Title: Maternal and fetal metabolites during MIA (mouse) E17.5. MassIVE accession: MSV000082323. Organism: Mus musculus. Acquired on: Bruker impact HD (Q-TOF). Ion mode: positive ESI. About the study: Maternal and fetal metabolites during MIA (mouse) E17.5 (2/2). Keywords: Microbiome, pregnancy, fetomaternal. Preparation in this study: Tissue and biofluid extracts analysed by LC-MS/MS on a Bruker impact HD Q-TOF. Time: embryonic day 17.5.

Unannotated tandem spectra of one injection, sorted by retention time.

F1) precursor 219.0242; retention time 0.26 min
82.9437[4] | 84.0785[5] | 104.0823[4] | 104.1060[100] |
149.9945[4] | 151.9520[5] | 158.8848[3] | 219.0242[83]

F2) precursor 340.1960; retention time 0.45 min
74.9369[3] | 84.0434[3] | 85.0245[2] | 86.0963[21] |
87.1000[8] | 98.9762[2] | 110.0703[2] | 130.0466[7] |
132.0990[100] | 133.1035[12] | 147.0420[2] | 147.1103[3] |
158.9993[3] | 164.9284[2] | 168.0847[2] | 177.0053[2] |
215.0122[4] | 217.0297[3] | 227.1709[2] | 237.0263[3] |
237.1417[3] | 252.9882[2] | 271.0349[3] | 294.0590[3] |
295.0477[4] | 295.1900[3] | 298.9864[2] | 313.1871[2]

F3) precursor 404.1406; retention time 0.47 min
113.0320[3] | 123.0534[3] | 132.0744[3] | 132.1006[5] |
136.0605[100] | 137.0615[7] | 147.0680[2] | 150.9840[3] |
162.9970[3] | 170.9596[2] | 215.9561[3] | 250.9974[2] |
259.1580[2] | 266.8543[2] | 268.0657[5] | 268.1031[96] |
269.1085[16] | 274.0443[3] | 281.0302[2] | 284.0337[2] |
297.0061[3] | 301.0275[3] | 311.9998[2] | 316.9904[4] |
345.0103[2] | 361.0430[4] | 361.0758[3] | 402.2250[4]

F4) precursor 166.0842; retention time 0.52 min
84.9571[2] | 95.0476[4] | 103.0518[4] | 119.0519[10] |
120.0798[100] | 121.0782[4] | 123.0415[26] | 124.0501[4] |
124.9896[2] | 131.0465[5] | 147.0061[2] | 147.0417[7] |
149.0563[4] | 151.0485[12] | 154.0434[3] | 158.0475[2] |
164.0161[2] | 166.0837[68]

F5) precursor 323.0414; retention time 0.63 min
114.9492[12] | 120.0810[9] | 132.9557[24] | 140.9625[19] |
142.9507[9] | 144.9598[22] | 172.9704[10] | 174.9683[37] |
184.0655[17] | 186.9676[61] | 187.9685[16] | 192.9608[9] |
194.0429[23] | 196.9695[12] | 198.9647[26] | 203.0020[15] |
204.9766[27] | 212.0475[18] | 215.0453[9] | 216.9747[23] |
231.0970[11] | 232.9931[12] | 234.9903[33] | 276.9628[14] |
276.9998[27] | 281.0264[11] | 306.0702[17] | 323.0391[100]

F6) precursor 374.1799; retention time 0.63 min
86.0958[4] | 120.0393[2] | 120.0798[53] | 131.0336[3] |
132.1000[42] | 136.0575[3] | 163.0044[2] | 166.0849[100] |
167.0863[10] | 168.0903[3] | 231.0847[3] | 329.0277[2] |
372.0575[2]

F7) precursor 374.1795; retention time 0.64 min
113.0328[4] | 120.0796[65] | 121.0839[6] | 132.1006[14] |
133.1024[3] | 136.0571[4] | 149.0579[7] | 166.0591[2] |
166.0844[100] | 167.0871[13] | 181.1010[3] | 189.0119[3] |
267.0558[2] | 268.1430[3] | 270.0922[2] | 276.0756[2] |
372.1345[2]

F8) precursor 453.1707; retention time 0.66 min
85.0974[2] | 113.0334[100] | 114.0337[10] | 115.0348[2] |
123.0542[3] | 133.0502[8] | 136.0607[5] | 152.0555[4] |
166.0854[4] | 184.0738[4] | 205.0621[3] | 210.0475[3] |
218.0361[3] | 224.9812[3] | 228.0700[3] | 245.0758[44] |
247.0610[8] | 254.0817[3] | 257.9865[2] | 300.1995[2] |
304.9666[3] | 319.1264[3] | 326.0804[3] | 346.0392[3] |
350.0948[5] | 359.0784[3] | 406.9987[3] | 413.1211[2]

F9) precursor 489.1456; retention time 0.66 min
97.0269[6] | 113.0332[100] | 133.0431[10] | 136.0605[11] |
137.0420[6] | 160.0727[6] | 166.0876[11] | 199.0344[6] |
237.0386[5] | 245.0747[38] | 246.0269[6] | 255.0718[6] |
258.0497[5] | 264.0503[5] | 268.1076[16] | 274.9750[5] |
287.0351[6] | 301.0379[6] | 302.0311[5] | 307.0852[7] |
321.0597[5] | 325.1068[6] | 378.0907[6] | 386.1025[7] |
388.1115[6] | 461.5429[7] | 487.1415[6] | 487.3831[6]

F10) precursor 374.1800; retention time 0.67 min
120.0792[39] | 132.1005[5] | 136.0599[6] | 147.0752[2] |
162.1000[2] | 165.0783[2] | 166.0474[3] | 166.0837[100] |
167.0889[19] | 168.0636[2] | 196.0395[2] | 290.0893[3] |
318.1415[2] | 322.0094[2] | 336.0424[2] | 347.0371[2]

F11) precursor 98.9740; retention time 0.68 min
97.9671[2] | 98.0579[2] | 98.9737[100]

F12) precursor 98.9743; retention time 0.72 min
98.0443[4] | 98.9732[100] | 99.0414[5]

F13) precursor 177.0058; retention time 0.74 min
85.0468[5] | 98.9732[100] | 101.0205[6] | 114.9836[6] |
116.9839[27] | 118.9454[4] | 130.0242[10] | 130.0518[6] |
131.0974[6] | 132.0844[5] | 132.9577[6] | 134.0773[5] |
134.9643[4] | 134.9926[9] | 142.0600[5] | 146.0607[4] |
152.9623[5] | 157.0122[9] | 157.9681[6] | 158.0385[6] |
158.0847[8] | 158.9960[23] | 159.0981[6] | 160.0748[52] |
161.0833[5] | 166.9962[4] | 170.9989[5] | 177.0047[46]

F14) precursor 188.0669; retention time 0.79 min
98.9713[17] | 102.0527[9] | 103.9704[11] | 116.9786[6] |
128.9873[8] | 134.9953[13] | 140.9643[10] | 142.0274[8] |
142.0816[7] | 143.0014[24] | 143.1189[8] | 145.9418[5] |
146.9913[14] | 162.0487[8] | 165.0013[8] | 168.9758[10] |
169.0901[8] | 171.9756[8] | 174.8353[11] | 174.9222[8] |
174.9487[5] | 175.1103[6] | 176.1347[10] | 180.0121[9] |
188.0632[100]

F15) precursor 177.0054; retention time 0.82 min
86.0050[7] | 98.9738[96] | 116.9844[15] | 130.0879[13] |
131.9989[5] | 133.9596[10] | 134.9577[7] | 134.9960[21] |
140.0070[17] | 150.9675[13] | 152.9499[6] | 154.9342[11] |
157.9709[6] | 158.9657[5] | 159.0000[25] | 160.0741[100] |
177.0056[40]

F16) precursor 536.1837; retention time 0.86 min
119.0328[3] | 136.0602[55] | 137.0450[30] | 137.0668[3] |
146.0645[3] | 174.0236[3] | 210.0403[2] | 215.0432[4] |
253.0260[3] | 268.1026[100] | 269.1018[13] | 272.1653[3] |
317.1495[2] | 341.1362[2] | 362.0323[2] | 369.1166[4] |
403.9605[2] | 408.2315[2] | 410.1628[3] | 411.9264[3] |
414.1510[3] | 454.1940[2] | 475.0475[2] | 505.1604[4] |
517.1056[3] | 533.2918[3]

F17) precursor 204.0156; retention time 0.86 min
84.0711[9] | 84.9580[7] | 86.0906[9] | 92.9397[8] |
98.9569[13] | 98.9739[100] | 100.0394[9] | 102.9654[7] |
116.9821[24] | 129.0964[7] | 144.9217[9] | 145.0062[14] |
145.0309[8] | 158.0268[8] | 158.9965[15] | 161.9667[8] |
162.9959[11] | 168.9223[10] | 174.9774[10] | 175.9804[10] |
176.9852[28] | 177.0117[11] | 179.0332[8] | 181.0286[13] |
185.9634[9] | 193.9832[10] | 195.0171[41] | 195.0539[11]

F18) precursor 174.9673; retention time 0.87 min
86.0932[8] | 98.9732[18] | 100.9866[18] | 111.9802[18] |
124.1144[10] | 129.1006[9] | 129.9942[9] | 130.9918[8] |
131.0173[11] | 132.9578[100] | 133.9256[8] | 134.9582[8] |
142.9531[35] | 143.9568[7] | 144.1133[7] | 146.9882[9] |
147.9979[14] | 150.9689[27] | 151.9715[11] | 155.9704[61] |
156.9555[8] | 156.9736[12] | 157.9702[10] | 160.0756[25] |
163.0396[11] | 165.0061[9] | 165.1090[10] | 168.9718[9]

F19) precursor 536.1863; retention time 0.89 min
90.0524[2] | 136.0601[50] | 137.0442[21] | 137.0625[5] |
152.0609[2] | 241.0611[2] | 267.9992[3] | 268.1030[100] |
269.0995[15] | 270.0956[2] | 323.9876[2] | 369.1222[2] |
381.6761[3] | 395.0978[2] | 422.0659[2] | 447.4914[3] |
533.2283[2]

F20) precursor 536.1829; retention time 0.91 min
119.0376[3] | 136.0605[88] | 137.0438[59] | 138.0450[3] |
152.0540[5] | 232.0512[3] | 256.1323[2] | 266.3294[2] |
268.0465[3] | 268.1032[100] | 269.1003[19] | 270.1102[4] |
271.0586[2] | 272.1102[3] | 345.1154[3] | 369.1113[5] |
371.0522[2] | 372.0474[2] | 374.0632[3] | 377.9514[2] |
408.7537[4] | 446.1293[2] | 533.2716[2]

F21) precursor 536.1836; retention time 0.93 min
136.0604[23] | 137.0455[23] | 268.1031[100] | 269.1005[13] |
272.1119[2]

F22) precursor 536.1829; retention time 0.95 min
119.0334[2] | 127.0823[2] | 136.0598[55] | 136.1122[2] |
137.0453[23] | 138.0502[2] | 267.9728[2] | 268.0492[4] |
268.1043[100] | 269.0965[12] | 369.1172[2] | 379.9464[2] |
455.1942[2]

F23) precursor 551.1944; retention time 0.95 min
86.0939[4] | 107.1095[5] | 119.0347[4] | 136.0583[21] |
137.0643[4] | 151.0747[4] | 152.0541[100] | 153.0565[7] |
153.0767[4] | 174.9552[7] | 244.9620[4] | 250.9847[3] |
264.9305[5] | 265.0338[5] | 268.1019[46] | 269.1053[8] |
284.0979[58] | 285.0950[7] | 313.9174[3] | 324.0750[3] |
336.9428[3] | 340.0794[5] | 340.8772[4] | 356.0649[4] |
359.0625[7] | 369.1883[6] | 386.0162[4] | 488.1060[4]

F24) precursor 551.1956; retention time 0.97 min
119.0338[4] | 135.0294[10] | 136.0264[4] | 136.0599[41] |
137.0440[6] | 152.0559[100] | 153.0513[9] | 173.0894[4] |
179.9770[7] | 192.9785[4] | 195.9980[6] | 210.0517[4] |
211.9869[4] | 215.1453[4] | 268.1038[81] | 276.9909[5] |
283.0869[5] | 283.9657[7] | 284.0138[4] | 284.0969[68] |
285.1009[9] | 291.0744[5] | 384.1022[4] | 386.0981[5] |
469.0909[5] | 511.0474[6] | 519.1426[5] | 534.9908[6]

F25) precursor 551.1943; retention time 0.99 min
136.0588[23] | 152.0551[100] | 153.0544[18] | 154.1981[2] |
159.0226[2] | 187.9838[3] | 192.9796[2] | 243.9417[2] |
268.1010[33] | 269.1060[2] | 271.0176[2] | 279.0970[3] |
283.0047[2] | 284.1018[58] | 285.0983[4] | 291.0235[2] |
295.0138[3] | 301.0295[3] | 360.0161[3] | 382.0447[3] |
382.7719[3] | 420.0352[2] | 454.9840[2] | 465.9597[3] |
515.2035[2] | 538.5027[3]

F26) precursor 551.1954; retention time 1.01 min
133.0397[3] | 135.0315[7] | 136.0598[25] | 137.0460[3] |
137.0621[4] | 152.0545[100] | 153.0593[10] | 166.0825[2] |
175.1224[2] | 263.1058[2] | 268.1036[57] | 269.0954[3] |
283.0706[3] | 284.0365[3] | 284.0968[59] | 285.0991[13] |
286.0923[3] | 289.0132[2] | 332.0672[3] | 341.0336[2] |
348.1499[3] | 382.0630[3] | 388.2578[3] | 416.9232[2] |
432.0459[3] | 460.1716[2] | 539.9965[2] | 547.9523[2]

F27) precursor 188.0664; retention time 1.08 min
86.0943[10] | 98.9720[17] | 103.0241[12] | 116.9671[4] |
116.9855[8] | 120.9753[6] | 124.0932[5] | 132.1004[8] |
143.1161[23] | 144.9912[7] | 146.0079[6] | 146.9156[6] |
148.0071[12] | 163.0155[6] | 181.0014[6] | 188.0669[100]

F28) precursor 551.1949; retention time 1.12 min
135.0285[2] | 136.0601[25] | 152.0549[100] | 153.0559[4] |
268.1009[34] | 269.1017[4] | 284.0970[59] | 285.1008[3]

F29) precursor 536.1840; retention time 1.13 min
136.0604[50] | 137.0449[23] | 268.1027[100] | 269.1044[11]

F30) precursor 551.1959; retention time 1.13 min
135.0278[3] | 136.0604[18] | 152.0551[100] | 153.0568[6] |
268.1020[33] | 269.1091[3] | 284.0560[3] | 284.0965[51] |
285.0999[7]

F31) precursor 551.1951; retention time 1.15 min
135.0296[4] | 136.0614[19] | 152.0549[100] | 153.0567[6] |
268.1038[35] | 269.1043[3] | 284.0974[45] | 285.1007[6]

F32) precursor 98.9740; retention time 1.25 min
98.9745[100]

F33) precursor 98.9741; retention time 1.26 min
98.9743[100]

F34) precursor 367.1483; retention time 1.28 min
132.0784[18] | 143.0755[18] | 146.0954[14] | 156.0783[22] |
158.0560[11] | 168.0803[19] | 170.0607[21] | 182.0576[18] |
184.0740[20] | 198.0612[12] | 200.0735[12] | 202.0866[10] |
203.0866[18] | 222.0887[11] | 228.9943[10] | 229.0980[14] |
230.0818[48] | 231.0864[15] | 240.0970[11] | 247.1098[32] |
249.1201[11] | 258.1098[11] | 274.1118[13] | 292.1171[11] |
332.1152[16] | 349.1590[12] | 350.1259[26] | 367.1504[100]

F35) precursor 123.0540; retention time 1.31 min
78.0309[7] | 79.0520[8] | 80.0497[14] | 112.0258[10] |
123.0540[100]

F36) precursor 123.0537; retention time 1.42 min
80.0472[6] | 100.0230[6] | 113.9512[7] | 123.0537[100]

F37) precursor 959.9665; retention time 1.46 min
112.0486[8] | 170.9776[6] | 204.0538[6] | 204.0891[6] |
242.9482[6] | 252.1462[10] | 460.5470[6] | 498.4970[7] |
504.9318[7] | 560.1980[9] | 592.9336[7] | 635.4223[6] |
661.8038[6] | 677.4572[6] | 693.0298[8] | 737.4402[8] |
763.4336[8] | 784.3837[8] | 787.5554[6] | 809.0078[6] |
829.8152[12] | 854.1938[12] | 869.3823[8] | 876.7634[6] |
908.7078[9] | 922.0125[16] | 957.9913[22] | 959.9706[100]

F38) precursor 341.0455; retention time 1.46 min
92.0165[10] | 110.0702[15] | 120.9960[11] | 122.0280[8] |
127.0790[8] | 133.0312[7] | 158.9986[17] | 174.0232[7] |
174.9778[7] | 176.0369[10] | 177.9644[7] | 179.9875[10] |
191.9961[8] | 202.1192[10] | 204.0242[12] | 205.9699[7] |
215.9534[7] | 220.0282[69] | 221.0314[15] | 222.0415[18] |
268.8917[8] | 279.0314[8] | 295.0427[33] | 298.0234[8] |
320.9296[8] | 330.6504[8] | 334.9257[7] | 341.0466[100]

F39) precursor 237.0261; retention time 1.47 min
98.9832[10] | 112.0489[10] | 116.9830[8] | 126.0214[8] |
127.9539[9] | 132.9590[13] | 134.9983[10] | 158.9619[10] |
158.9942[69] | 159.1003[15] | 159.9908[10] | 172.9456[17] |
175.9786[16] | 176.9853[25] | 177.0074[93] | 178.0064[17] |
189.9814[10] | 191.0018[10] | 191.0174[11] | 193.9819[11] |
195.0170[100] | 200.0047[14] | 203.0625[11] | 206.9079[12] |
207.1186[11] | 209.0188[9] | 218.9974[13] | 237.0276[25]

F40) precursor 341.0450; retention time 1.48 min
105.0418[9] | 110.9746[6] | 112.0494[10] | 120.0089[35] |
120.9923[9] | 129.1011[6] | 137.0932[9] | 145.9914[9] |
159.0280[6] | 176.0010[10] | 193.0009[9] | 204.0370[8] |
220.0241[34] | 221.0323[16] | 222.0425[16] | 242.0455[7] |
242.1153[7] | 242.8687[7] | 242.9696[7] | 264.0927[6] |
281.0307[8] | 287.8440[6] | 293.9187[8] | 295.0447[39] |
314.1821[6] | 315.2126[9] | 339.1745[7] | 341.0424[100]

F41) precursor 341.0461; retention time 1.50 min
91.0543[10] | 102.0508[9] | 115.0877[10] | 120.0099[47] |
120.9959[8] | 121.0086[8] | 127.0832[13] | 131.9955[8] |
144.0686[12] | 176.0029[12] | 176.0331[8] | 178.0023[13] |
191.9986[19] | 199.1027[9] | 204.0328[11] | 219.9984[10] |
220.0276[100] | 221.0305[25] | 222.0395[27] | 227.0975[10] |
232.0039[16] | 252.0013[10] | 255.0259[9] | 295.0421[40] |
319.8339[10] | 321.6525[9] | 322.0239[8] | 341.0468[64]

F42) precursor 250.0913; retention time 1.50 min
90.9780[8] | 128.9825[5] | 132.9814[8] | 136.0350[6] |
136.0600[100] | 137.0235[5] | 158.9980[7] | 165.0018[4] |
169.0975[8] | 170.9704[5] | 173.9632[5] | 180.0048[6] |
186.0757[8] | 189.0091[13] | 191.0229[10] | 203.0201[10] |
204.0805[8] | 207.0143[33] | 210.9241[6] | 212.9150[9] |
214.1276[8] | 220.9285[9] | 222.0389[17] | 223.0464[8] |
225.0097[12] | 233.9552[5] | 237.1217[8] | 250.0943[55]

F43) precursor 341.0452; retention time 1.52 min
87.0531[5] | 104.9946[6] | 120.0113[5] | 120.9962[10] |
122.0238[9] | 123.0396[6] | 134.9560[5] | 148.0042[5] |
153.9989[7] | 160.0782[5] | 163.0803[8] | 171.9341[5] |
176.0429[5] | 177.9960[7] | 179.0000[7] | 188.0474[10] |
189.0543[9] | 191.9941[5] | 219.0082[5] | 220.0252[83] |
222.0518[17] | 233.9855[6] | 295.0395[11] | 296.0446[8] |
298.9691[5] | 299.9439[6] | 339.1921[8] | 341.0468[100]

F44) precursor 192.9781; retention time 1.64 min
98.9718[10] | 100.9905[11] | 115.0391[9] | 121.0804[8] |
128.9810[5] | 129.0133[7] | 132.9581[100] | 135.0409[25] |
142.9522[10] | 144.9902[4] | 149.0146[13] | 150.9209[5] |
150.9682[9] | 153.9746[11] | 156.9573[8] | 157.0688[9] |
158.9370[11] | 169.9655[6] | 173.9577[24] | 174.9335[9] |
174.9642[19] | 174.9875[23] | 187.0157[8] | 192.9760[32]

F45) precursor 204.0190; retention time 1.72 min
98.9417[10] | 98.9731[100] | 116.9842[36] | 120.9483[13] |
126.9808[14] | 132.9590[30] | 134.9787[13] | 137.0246[10] |
144.9783[32] | 155.9702[12] | 156.9688[11] | 158.9836[36] |
163.0202[10] | 165.0084[10] | 173.9860[12] | 177.0072[55] |
179.0319[9] | 180.9648[9] | 180.9894[11] | 181.0257[16] |
181.9799[9] | 184.9683[10] | 193.9865[15] | 195.0195[43] |
198.1830[10] | 198.9986[10] | 202.1038[14] | 204.0190[12]

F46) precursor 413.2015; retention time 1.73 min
119.0804[8] | 120.0032[8] | 125.1256[9] | 142.0815[11] |
181.0891[9] | 187.1073[100] | 188.0999[10] | 194.9968[8] |
199.1131[22] | 227.0961[10] | 243.0157[8] | 247.9610[7] |
262.0842[7] | 264.9467[10] | 265.2468[9] | 295.1938[13] |
316.1458[7] | 320.0930[8] | 342.1672[11] | 347.1432[9] |
355.1142[8] | 367.9073[11] | 369.9590[11] | 370.0064[10] |
374.8173[11] | 380.0793[8] | 385.9077[10] | 413.2026[60]

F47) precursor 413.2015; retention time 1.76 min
152.0532[7] | 162.0814[10] | 165.0046[9] | 174.9698[7] |
181.0937[10] | 187.1051[100] | 188.1095[11] | 199.1021[14] |
227.0980[13] | 249.9938[12] | 255.9097[9] | 268.0437[9] |
269.2895[8] | 280.0657[9] | 280.1320[7] | 288.9792[8] |
293.1815[10] | 300.0054[9] | 300.1144[11] | 304.1898[6] |
323.9803[7] | 324.9325[9] | 329.1902[8] | 353.0594[15] |
358.9498[11] | 398.2076[10] | 410.9989[8] | 413.1962[45]

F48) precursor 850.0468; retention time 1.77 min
135.0268[9] | 175.9897[7] | 189.0402[11] | 246.9173[13] |
287.9761[11] | 332.0395[7] | 342.0067[7] | 353.9660[9] |
429.8913[9] | 431.9367[12] | 439.0717[7] | 524.9517[10] |
549.1880[13] | 568.1239[8] | 584.9627[8] | 624.4564[8] |
647.5067[11] | 655.9804[15] | 656.0342[7] | 663.9476[13] |
673.1807[8] | 675.9687[10] | 678.9648[15] | 700.4135[12] |
714.9015[7] | 807.9970[100] | 809.0035[22] | 850.0426[49]

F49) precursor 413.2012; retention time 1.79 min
107.9706[12] | 112.0515[7] | 114.0491[7] | 162.9066[10] |
164.0688[8] | 187.1066[100] | 201.0428[9] | 208.0505[6] |
209.0928[6] | 223.0650[7] | 227.0681[6] | 227.1085[7] |
236.0488[6] | 245.1072[7] | 248.0147[7] | 263.0194[9] |
263.9448[7] | 264.9131[7] | 286.0370[6] | 295.0029[6] |
311.1785[7] | 319.8775[8] | 339.0076[6] | 355.2316[7] |
357.9858[9] | 378.8570[7] | 380.0890[7] | 413.2005[49]

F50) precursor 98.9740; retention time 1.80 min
97.9905[6] | 98.9747[100]

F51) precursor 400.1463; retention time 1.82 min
97.0291[10] | 128.1175[6] | 136.0603[100] | 137.0589[9] |
150.0721[6] | 175.1165[7] | 182.9968[6] | 197.1004[7] |
205.9641[9] | 214.9326[7] | 215.1187[10] | 216.0698[10] |
247.0723[5] | 252.0782[5] | 268.0994[60] | 279.1609[8] |
292.0407[6] | 327.2275[14] | 340.0198[7] | 343.1281[6] |
359.0782[11] | 360.1912[8] | 381.1172[6] | 396.3547[7] |
397.9312[6] | 398.0681[6] | 398.0981[6] | 400.1482[56]
